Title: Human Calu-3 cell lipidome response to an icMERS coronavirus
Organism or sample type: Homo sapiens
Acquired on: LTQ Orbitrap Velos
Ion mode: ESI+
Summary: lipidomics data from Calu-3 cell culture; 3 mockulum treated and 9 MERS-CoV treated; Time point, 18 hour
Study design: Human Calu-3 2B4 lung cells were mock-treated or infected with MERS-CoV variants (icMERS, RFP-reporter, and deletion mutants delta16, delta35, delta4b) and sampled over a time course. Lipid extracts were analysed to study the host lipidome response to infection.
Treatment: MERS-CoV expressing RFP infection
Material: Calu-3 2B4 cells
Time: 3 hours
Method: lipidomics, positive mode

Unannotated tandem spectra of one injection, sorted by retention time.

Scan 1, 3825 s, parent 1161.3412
[248.996] 9
[268.091] 21
[281.011] 11
[327.039] 9
[429.285] 33
[430.305] 32
[445.276] 8
[503.354] 31
[504.174] 15
[577.279] 12
[668.153] 8
[877.860] 18
[889.067] 16
[920.023] 10
[939.598] 9
[1021.960] 12
[1112.292] 100
[1126.580] 38
[1131.422] 13
[1143.183] 27
[1144.076] 20
[1150.309] 14

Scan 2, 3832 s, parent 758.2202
[147.066] 6
[149.045] 21
[184.073] 100
[207.033] 4
[221.084] 21
[225.043] 9
[239.095] 5
[281.051] 50
[299.062] 29
[339.290] 84
[341.018] 32
[344.977] 5
[355.070] 25
[359.029] 20
[364.261] 9
[367.321] 77
[392.293] 13
[395.352] 55
[415.037] 31
[420.324] 16
[429.088] 16
[503.107] 7

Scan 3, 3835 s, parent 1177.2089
[468.564] 17
[547.407] 100
[548.616] 27
[549.466] 40
[571.542] 32
[573.273] 17
[592.670] 21
[594.640] 18
[838.804] 19
[913.726] 21
[940.877] 19
[956.163] 17
[1106.529] 20
[1117.008] 21
[1118.020] 49
[1118.958] 17
[1127.448] 19
[1143.193] 25
[1148.857] 28
[1160.105] 40
[1161.211] 18
[1169.254] 22

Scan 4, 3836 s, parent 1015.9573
[428.469] 9
[429.287] 8
[708.706] 29
[733.703] 9
[734.801] 17
[824.886] 9
[837.859] 11
[838.865] 10
[852.904] 8
[854.859] 9
[869.869] 9
[897.763] 10
[899.955] 11
[928.017] 15
[930.712] 14
[956.068] 30
[956.870] 13
[957.944] 12
[981.080] 13
[986.225] 9
[997.954] 100
[998.858] 32

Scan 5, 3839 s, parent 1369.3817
[280.965] 5
[325.028] 5
[327.013] 8
[340.973] 15
[355.051] 21
[356.019] 5
[357.080] 6
[429.200] 48
[430.161] 15
[431.131] 8
[445.218] 9
[503.171] 12
[504.127] 6
[505.168] 14
[578.120] 5
[1196.181] 5
[1309.844] 7
[1316.895] 4
[1318.762] 8
[1333.588] 26
[1335.320] 100
[1351.846] 7

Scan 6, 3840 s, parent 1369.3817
[281.050] 17
[281.966] 7
[324.991] 5
[341.068] 13
[342.046] 3
[355.092] 25
[356.142] 16
[371.254] 5
[429.174] 30
[430.180] 13
[445.264] 9
[503.186] 10
[504.228] 14
[578.113] 9
[790.024] 3
[821.641] 6
[822.602] 7
[1095.602] 5
[1318.256] 6
[1332.882] 17
[1334.203] 100
[1352.240] 8

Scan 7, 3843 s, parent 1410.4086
[549.434] 44
[744.835] 25
[793.760] 17
[802.875] 25
[827.678] 56
[850.857] 47
[864.846] 45
[1019.793] 32
[1058.079] 23
[1166.436] 100
[1186.448] 52
[1213.140] 92
[1249.161] 67
[1290.134] 25
[1291.279] 21
[1306.087] 10
[1323.286] 45
[1345.903] 20
[1351.417] 78
[1353.559] 50
[1364.279] 20
[1393.302] 87

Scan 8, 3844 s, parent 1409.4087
[698.760] 60
[706.578] 20
[715.510] 30
[768.586] 38
[787.746] 31
[796.740] 23
[799.920] 34
[807.842] 20
[825.773] 36
[839.091] 22
[843.729] 29
[1000.035] 38
[1028.097] 62
[1219.308] 24
[1295.057] 53
[1299.594] 47
[1347.012] 19
[1347.809] 60
[1349.194] 78
[1373.659] 33
[1391.424] 26
[1392.430] 100

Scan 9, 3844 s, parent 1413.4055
[636.598] 12
[691.604] 12
[796.923] 14
[798.448] 11
[852.842] 12
[899.958] 12
[916.812] 19
[991.921] 11
[1089.938] 18
[1158.954] 18
[1192.229] 12
[1210.701] 20
[1255.276] 15
[1281.033] 13
[1328.870] 17
[1342.596] 19
[1352.460] 12
[1354.214] 12
[1395.989] 25
[1397.024] 18
[1404.357] 10
[1413.389] 100

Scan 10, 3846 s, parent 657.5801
[121.101] 5
[131.086] 6
[135.117] 5
[145.101] 6
[159.117] 8
[161.133] 5
[173.133] 7
[175.148] 5
[187.149] 7
[189.164] 5
[201.164] 20
[203.179] 5
[213.164] 5
[215.180] 18
[229.195] 5
[295.242] 19
[313.253] 100
[331.264] 11
[387.290] 29
[389.306] 7
[405.300] 5
[657.578] 66

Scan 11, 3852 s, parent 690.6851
[183.994] 19
[265.252] 7
[311.269] 2
[351.431] 3
[365.297] 2
[369.346] 5
[439.245] 6
[453.359] 16
[549.663] 10
[559.687] 2
[565.384] 100
[579.368] 45
[628.684] 3
[630.587] 5
[631.612] 4
[632.706] 21
[654.869] 5
[655.807] 7
[658.575] 2
[672.669] 45
[673.665] 37
[681.505] 4

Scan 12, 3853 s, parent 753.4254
[340.035] 23
[361.410] 38
[378.690] 6
[379.441] 100
[734.487] 3
[735.849] 10
[736.479] 23

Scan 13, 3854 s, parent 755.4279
[236.229] 2
[340.119] 14
[341.073] 15
[342.148] 20
[361.424] 42
[362.444] 23
[363.418] 28
[379.450] 100
[381.428] 85
[393.421] 4
[571.744] 2
[695.661] 3
[696.806] 5
[709.828] 2
[734.962] 3
[735.761] 3
[736.672] 5
[737.769] 29
[738.548] 57

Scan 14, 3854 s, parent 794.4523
[120.966] 6
[125.000] 3
[146.982] 12
[164.008] 10
[184.073] 100
[185.077] 2
[307.299] 3
[589.557] 3
[611.542] 2
[631.602] 2
[735.531] 10
[751.560] 10

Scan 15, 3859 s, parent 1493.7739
[462.376] 26
[573.681] 32
[617.723] 29
[621.683] 47
[647.756] 29
[719.751] 40
[774.923] 24
[792.236] 51
[831.860] 26
[871.677] 100
[875.536] 51
[877.717] 34
[891.845] 63
[902.871] 59
[919.811] 20
[933.769] 21
[1213.992] 38
[1239.815] 37
[1322.080] 52
[1439.251] 31
[1450.302] 47
[1476.470] 46

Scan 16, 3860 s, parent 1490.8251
[745.214] 28
[873.523] 51
[874.422] 50
[897.858] 16
[898.710] 43
[899.565] 36
[900.524] 39
[901.381] 57
[926.512] 23
[1191.117] 42
[1209.801] 51
[1210.845] 100
[1212.704] 18
[1235.840] 27
[1236.818] 78
[1250.276] 24
[1272.936] 33
[1310.938] 22
[1430.527] 56
[1445.319] 19
[1447.464] 27
[1474.212] 15

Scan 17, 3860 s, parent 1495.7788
[599.654] 42
[604.579] 13
[623.468] 35
[659.995] 13
[660.698] 20
[686.405] 17
[719.609] 13
[761.995] 20
[855.521] 19
[871.613] 23
[873.570] 100
[892.702] 13
[895.640] 26
[897.594] 71
[903.319] 31
[923.646] 22
[1134.707] 24
[1407.041] 12
[1436.031] 16
[1453.316] 15
[1460.098] 15
[1477.853] 58

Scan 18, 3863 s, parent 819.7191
[183.999] 100
[184.960] 29
[185.976] 10
[759.720] 2
[760.614] 3
[801.801] 15

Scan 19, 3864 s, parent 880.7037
[125.000] 4
[184.073] 100
[185.077] 19
[186.078] 6
[880.712] 63

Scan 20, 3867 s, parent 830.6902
[184.018] 100
[185.003] 22
[185.996] 7
[688.800] 2
[689.748] 23
[771.776] 4
[787.696] 7
[812.859] 7

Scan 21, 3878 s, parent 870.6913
[184.021] 100
[606.505] 4
[685.680] 6
[729.808] 3
[769.608] 4
[810.801] 4
[811.794] 9
[812.835] 2
[827.726] 11
[851.981] 3
[852.856] 9

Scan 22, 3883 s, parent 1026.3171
[163.061] 4
[207.068] 3
[223.064] 5
[225.043] 2
[237.079] 100
[238.080] 28
[311.100] 6

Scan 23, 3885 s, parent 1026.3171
[236.989] 11
[681.261] 2
[755.191] 6
[975.703] 2
[977.204] 100

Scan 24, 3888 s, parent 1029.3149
[108.921] 2
[154.841] 3
[173.839] 3
[184.073] 3
[221.268] 3
[225.042] 3
[237.080] 100
[238.080] 38
[239.077] 21
[292.363] 3
[312.102] 3
[389.322] 3
[409.415] 3
[414.055] 3
[481.570] 3
[581.724] 3
[653.548] 3
[660.078] 4
[745.260] 4
[774.409] 3
[864.345] 3

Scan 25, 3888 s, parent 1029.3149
[237.065] 8
[238.062] 3
[757.505] 3
[758.393] 4
[979.302] 14
[980.364] 100
[1011.007] 2
[1011.996] 3

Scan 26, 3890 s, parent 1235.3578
[327.397] 14
[341.096] 18
[354.877] 18
[356.249] 22
[429.175] 41
[430.178] 20
[431.204] 26
[503.008] 19
[504.207] 20
[505.308] 30
[585.542] 9
[593.228] 10
[641.386] 9
[979.898] 10
[1053.109] 9
[1171.148] 10
[1176.253] 14
[1186.336] 23
[1187.374] 100
[1201.433] 14
[1217.975] 28
[1218.850] 32

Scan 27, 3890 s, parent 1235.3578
[299.141] 15
[327.009] 13
[355.172] 26
[356.225] 37
[429.186] 32
[430.348] 15
[445.117] 21
[503.247] 27
[504.221] 22
[611.555] 18
[917.823] 19
[929.021] 12
[1173.298] 14
[1180.006] 19
[1185.723] 19
[1186.517] 100
[1188.805] 12
[1198.966] 15
[1200.259] 36
[1209.233] 13
[1217.167] 37
[1218.663] 35

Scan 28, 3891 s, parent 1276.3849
[528.593] 32
[614.513] 22
[721.860] 31
[792.098] 31
[798.771] 33
[825.758] 34
[869.438] 34
[879.884] 27
[938.521] 23
[967.412] 24
[1022.048] 39
[1040.279] 25
[1109.283] 50
[1115.212] 43
[1188.621] 22
[1189.370] 45
[1217.334] 38
[1218.250] 32
[1219.155] 32
[1234.206] 27
[1259.417] 100
[1260.237] 30

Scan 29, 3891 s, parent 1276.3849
[351.370] 30
[434.481] 19
[505.387] 23
[657.515] 24
[666.743] 25
[696.799] 23
[728.658] 50
[876.763] 20
[892.731] 24
[923.684] 32
[959.413] 26
[1064.105] 35
[1129.016] 20
[1173.631] 28
[1185.106] 19
[1188.166] 100
[1191.689] 35
[1216.133] 33
[1217.481] 30
[1232.662] 52
[1259.181] 61
[1260.044] 24

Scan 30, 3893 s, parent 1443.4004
[95.085] 7
[165.872] 6
[198.974] 21
[257.727] 6
[278.941] 100
[296.952] 42
[395.782] 6
[547.473] 18
[573.490] 22
[575.503] 30
[601.523] 16
[689.410] 8
[740.541] 6
[825.407] 9
[843.422] 13
[851.419] 12
[853.443] 14
[869.431] 22
[870.435] 8
[871.444] 11
[877.445] 6
[897.468] 11

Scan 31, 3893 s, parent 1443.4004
[355.086] 15
[429.195] 20
[573.654] 15
[575.740] 14
[825.554] 35
[826.562] 15
[843.598] 47
[844.605] 17
[851.582] 38
[852.539] 27
[853.645] 60
[854.630] 18
[869.599] 100
[870.582] 43
[871.598] 86
[872.676] 22
[879.638] 41
[897.608] 52
[898.707] 15
[1163.829] 11
[1408.588] 22
[1409.426] 48

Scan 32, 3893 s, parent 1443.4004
[341.126] 7
[355.155] 16
[429.171] 17
[430.151] 13
[445.185] 7
[503.251] 14
[573.609] 11
[575.641] 10
[601.663] 6
[825.517] 29
[843.515] 41
[851.509] 45
[853.562] 67
[869.545] 100
[871.570] 84
[879.654] 26
[895.618] 11
[897.510] 74
[1189.984] 5
[1407.015] 9
[1408.382] 57
[1425.639] 7

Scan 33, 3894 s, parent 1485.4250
[587.727] 13
[623.995] 12
[746.719] 8
[849.883] 26
[861.544] 59
[875.742] 65
[878.449] 38
[883.648] 26
[884.664] 47
[885.553] 40
[895.466] 29
[910.403] 58
[950.741] 29
[1065.294] 29
[1467.374] 100

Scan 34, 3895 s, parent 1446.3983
[575.616] 26
[597.613] 19
[599.522] 26
[844.625] 21
[845.640] 35
[847.642] 54
[849.623] 42
[852.612] 19
[853.580] 34
[854.579] 24
[855.625] 27
[869.613] 24
[870.653] 30
[871.615] 100
[872.607] 50
[873.605] 85
[880.703] 20
[897.505] 22
[898.640] 34
[899.670] 45
[1410.818] 33
[1411.548] 64

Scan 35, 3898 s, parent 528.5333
[137.130] 7
[163.193] 4
[193.160] 5
[283.314] 6
[321.213] 4
[387.431] 11
[405.475] 4
[416.290] 5
[431.421] 5
[457.433] 5
[467.471] 6
[468.398] 5
[469.439] 9
[470.406] 10
[471.349] 4
[472.546] 8
[473.546] 7
[485.915] 4
[510.551] 38
[511.616] 100
[512.497] 6
[528.530] 94

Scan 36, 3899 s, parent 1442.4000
[341.036] 15
[355.033] 84
[429.198] 70
[503.087] 57
[573.600] 13
[575.922] 10
[577.036] 11
[734.561] 10
[849.835] 12
[851.418] 13
[869.549] 17
[877.479] 10
[895.572] 10
[1151.809] 10
[1174.011] 12
[1282.310] 8
[1391.326] 9
[1406.489] 62
[1407.310] 100
[1418.223] 13
[1424.026] 10
[1424.754] 13

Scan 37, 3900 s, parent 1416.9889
[575.621] 14
[689.605] 12
[717.609] 9
[773.534] 10
[799.773] 23
[817.576] 16
[825.527] 77
[843.591] 100
[845.781] 8
[851.495] 18
[852.936] 11
[853.690] 59
[869.589] 19
[870.862] 19
[871.592] 83
[879.634] 22
[880.879] 16
[897.590] 23
[1275.519] 12
[1357.609] 11
[1361.111] 11
[1399.544] 18

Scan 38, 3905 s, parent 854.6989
[184.030] 100
[184.955] 4
[592.593] 2
[655.703] 3
[712.885] 3
[713.773] 93
[794.772] 6
[795.822] 7
[836.890] 3

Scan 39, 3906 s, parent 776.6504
[184.006] 100
[185.005] 3
[385.278] 3
[390.318] 3
[392.315] 9
[577.607] 5
[591.663] 9
[635.666] 3
[652.773] 2
[733.629] 2
[758.728] 3

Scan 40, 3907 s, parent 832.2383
[147.066] 9
[149.045] 27
[167.056] 3
[184.073] 15
[185.077] 2
[207.032] 5
[221.085] 47
[225.043] 16
[239.095] 13
[266.999] 10
[281.052] 47
[285.010] 18
[299.062] 30
[326.966] 5
[341.018] 25
[344.977] 7
[355.070] 100
[359.029] 16
[400.985] 12
[415.037] 23
[418.996] 3
[429.089] 6

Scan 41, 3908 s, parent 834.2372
[147.066] 17
[149.045] 50
[164.008] 20
[184.073] 15
[221.085] 68
[222.085] 16
[225.043] 23
[239.095] 22
[281.051] 54
[282.052] 18
[283.049] 24
[285.010] 24
[299.062] 36
[301.059] 17
[341.018] 26
[343.016] 17
[355.070] 100
[356.071] 50
[357.068] 69
[359.029] 16
[415.037] 19
[417.035] 21

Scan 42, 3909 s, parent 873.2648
[183.997] 100
[185.041] 29
[186.094] 9
[275.005] 6
[548.387] 8
[576.531] 6
[599.627] 99
[619.500] 8
[687.876] 58
[688.781] 18
[731.748] 11
[771.577] 16
[784.831] 6
[798.974] 6
[812.859] 9
[813.721] 82
[814.737] 41
[829.766] 16
[830.828] 13
[854.878] 41
[855.823] 37
[856.845] 11

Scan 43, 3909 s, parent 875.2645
[95.086] 10
[120.966] 10
[123.115] 8
[145.152] 5
[146.982] 67
[164.008] 25
[184.073] 90
[185.078] 13
[256.958] 7
[274.969] 39
[313.206] 5
[345.184] 6
[403.002] 6
[601.517] 21
[669.617] 23
[670.637] 7
[691.601] 64
[692.602] 26
[733.610] 34
[734.614] 24
[815.595] 100
[816.598] 42

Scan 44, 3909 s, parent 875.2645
[599.638] 2
[600.607] 5
[601.670] 21
[689.747] 24
[690.714] 3
[691.716] 4
[733.770] 13
[734.829] 7
[751.714] 5
[752.686] 3
[815.141] 7
[815.748] 100
[816.656] 53
[831.740] 13
[832.718] 7
[856.801] 5
[857.806] 4

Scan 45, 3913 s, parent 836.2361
[147.066] 16
[149.045] 60
[221.085] 55
[222.086] 21
[223.081] 35
[225.043] 18
[239.096] 20
[281.052] 42
[282.052] 23
[283.049] 40
[285.010] 18
[287.007] 22
[299.062] 27
[301.059] 24
[343.016] 33
[355.070] 58
[356.071] 47
[357.068] 100
[358.068] 38
[359.064] 25
[361.026] 22
[417.034] 21

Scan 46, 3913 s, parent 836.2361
[266.920] 7
[268.946] 8
[281.000] 15
[282.014] 13
[283.002] 18
[284.048] 7
[285.007] 6
[355.030] 54
[356.066] 50
[357.041] 100
[358.034] 39
[359.042] 30
[431.090] 13
[432.150] 6
[433.074] 8
[505.138] 16
[506.130] 8
[507.131] 12
[777.683] 8
[792.639] 28
[793.618] 12
[819.023] 10

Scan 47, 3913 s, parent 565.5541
[113.008] 14
[123.132] 5
[127.045] 16
[136.987] 8
[141.029] 21
[151.094] 5
[155.078] 27
[165.126] 4
[169.109] 31
[183.108] 26
[193.221] 4
[197.176] 22
[211.159] 9
[239.174] 21
[253.224] 45
[257.208] 10
[281.252] 16
[291.289] 44
[297.244] 49
[309.268] 100
[547.571] 13
[548.501] 5

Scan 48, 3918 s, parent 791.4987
[184.049] 22
[185.043] 3
[321.996] 20
[417.500] 49
[435.481] 100
[463.315] 3
[464.305] 3
[605.704] 13
[606.684] 82
[645.734] 8
[648.790] 5
[649.762] 25
[650.742] 15
[667.795] 12
[671.806] 3
[693.717] 7
[731.660] 5
[732.726] 3
[747.751] 2
[772.818] 5
[773.899] 10
[774.590] 12

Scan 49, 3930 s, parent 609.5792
[97.101] 2
[268.300] 100
[269.303] 29
[286.311] 23
[287.314] 7
[340.358] 28
[341.361] 10
[590.624] 51
[591.628] 53

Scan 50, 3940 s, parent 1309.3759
[342.097] 11
[343.198] 7
[355.039] 47
[355.892] 10
[357.114] 8
[371.011] 8
[429.161] 71
[431.088] 20
[503.261] 16
[505.147] 5
[709.580] 7
[803.599] 6
[891.340] 8
[949.224] 5
[1251.425] 8
[1259.880] 6
[1261.177] 100
[1262.068] 7
[1274.957] 7
[1278.290] 6
[1292.289] 10
[1292.937] 6

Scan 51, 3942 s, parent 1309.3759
[282.101] 9
[341.051] 13
[342.165] 9
[355.162] 37
[429.219] 66
[430.199] 27
[503.209] 21
[504.205] 9
[578.370] 14
[726.584] 11
[1074.206] 13
[1102.286] 8
[1222.266] 8
[1243.981] 8
[1249.370] 8
[1259.606] 37
[1260.433] 100
[1274.336] 39
[1277.426] 9
[1291.156] 28
[1292.409] 26
[1293.099] 8

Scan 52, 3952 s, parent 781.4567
[339.983] 18
[389.421] 45
[407.399] 100
[656.691] 4
[657.704] 3
[721.563] 3
[763.040] 3
[764.292] 21

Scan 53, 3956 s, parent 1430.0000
[573.683] 6
[575.270] 14
[576.570] 16
[577.931] 11
[602.723] 13
[852.718] 5
[904.888] 10
[905.924] 6
[1110.317] 5
[1139.886] 5
[1300.155] 10
[1309.049] 10
[1330.119] 5
[1341.848] 7
[1369.176] 10
[1370.294] 12
[1379.213] 7
[1386.275] 10
[1397.189] 100
[1411.450] 11
[1412.336] 16
[1413.203] 17

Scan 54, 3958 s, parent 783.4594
[182.044] 2
[184.115] 4
[277.309] 3
[340.058] 21
[341.021] 9
[342.144] 17
[389.438] 41
[390.476] 25
[391.467] 32
[406.084] 2
[407.461] 100
[408.463] 57
[409.473] 79
[410.193] 3
[599.824] 2
[600.681] 6
[723.657] 31
[724.681] 16
[739.703] 2
[764.598] 4
[766.438] 52

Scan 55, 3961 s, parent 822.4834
[183.959] 100
[409.438] 5
[521.579] 3
[548.527] 3
[549.534] 3
[577.650] 3
[639.629] 2
[681.594] 7
[698.801] 3
[724.608] 6
[762.759] 5
[763.627] 69
[779.686] 30
[803.920] 4
[804.717] 10
[805.812] 4

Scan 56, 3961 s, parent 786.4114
[125.000] 3
[184.073] 100
[339.290] 9
[367.320] 3
[395.352] 15
[786.415] 28

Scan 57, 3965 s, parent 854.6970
[183.984] 100
[655.630] 2
[712.693] 6
[713.720] 13
[794.714] 9
[795.696] 11
[810.703] 15
[811.681] 14
[836.888] 3

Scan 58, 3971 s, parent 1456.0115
[579.613] 19
[601.760] 74
[602.646] 94
[603.713] 63
[606.812] 20
[852.724] 27
[867.682] 28
[877.133] 21
[878.424] 22
[879.652] 38
[881.673] 27
[1039.722] 17
[1100.977] 28
[1133.006] 20
[1171.760] 21
[1192.889] 18
[1222.118] 30
[1310.333] 36
[1365.248] 19
[1367.931] 39
[1420.801] 35
[1438.066] 100

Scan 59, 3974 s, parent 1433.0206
[514.446] 18
[691.472] 20
[822.572] 22
[840.014] 19
[845.550] 19
[849.852] 18
[850.624] 76
[857.581] 92
[858.643] 100
[859.810] 68
[860.578] 23
[871.642] 39
[885.347] 19
[970.935] 18
[978.873] 18
[1160.839] 22
[1372.613] 20
[1396.767] 21
[1400.016] 37
[1414.468] 57
[1415.379] 76
[1416.577] 20

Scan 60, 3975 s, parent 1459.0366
[575.543] 12
[589.528] 9
[839.556] 9
[841.510] 16
[853.471] 47
[854.239] 5
[857.439] 19
[858.450] 6
[859.584] 15
[867.489] 60
[871.539] 100
[873.436] 10
[875.647] 4
[879.596] 10
[881.631] 8
[885.502] 98
[897.508] 14
[899.608] 18
[911.618] 6
[1191.826] 5
[1205.803] 6
[1441.827] 6

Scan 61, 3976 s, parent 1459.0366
[575.641] 7
[853.679] 18
[857.551] 10
[867.670] 16
[871.590] 22
[885.708] 23
[897.464] 7
[1174.176] 8
[1233.212] 7
[1234.157] 19
[1248.227] 32
[1262.340] 9
[1321.692] 20
[1322.327] 38
[1335.307] 17
[1336.200] 100
[1352.237] 25
[1409.576] 11
[1410.244] 73
[1424.399] 28
[1426.272] 18
[1441.334] 12

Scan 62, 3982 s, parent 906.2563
[147.066] 12
[149.045] 35
[184.074] 100
[185.077] 6
[207.033] 11
[221.085] 63
[225.043] 29
[239.096] 18
[266.999] 12
[281.052] 43
[285.010] 22
[295.104] 5
[299.062] 29
[326.966] 4
[341.018] 72
[344.977] 5
[355.070] 87
[359.029] 50
[400.985] 16
[415.038] 17
[429.089] 30
[475.005] 5

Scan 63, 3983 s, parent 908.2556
[147.066] 22
[149.045] 65
[184.074] 81
[221.085] 100
[222.085] 21
[225.043] 47
[239.096] 30
[281.052] 62
[283.049] 21
[285.010] 28
[299.062] 41
[341.018] 85
[342.019] 41
[343.016] 41
[355.071] 100
[356.071] 47
[357.068] 57
[359.029] 57
[360.030] 29
[361.027] 33
[429.089] 26
[431.087] 24
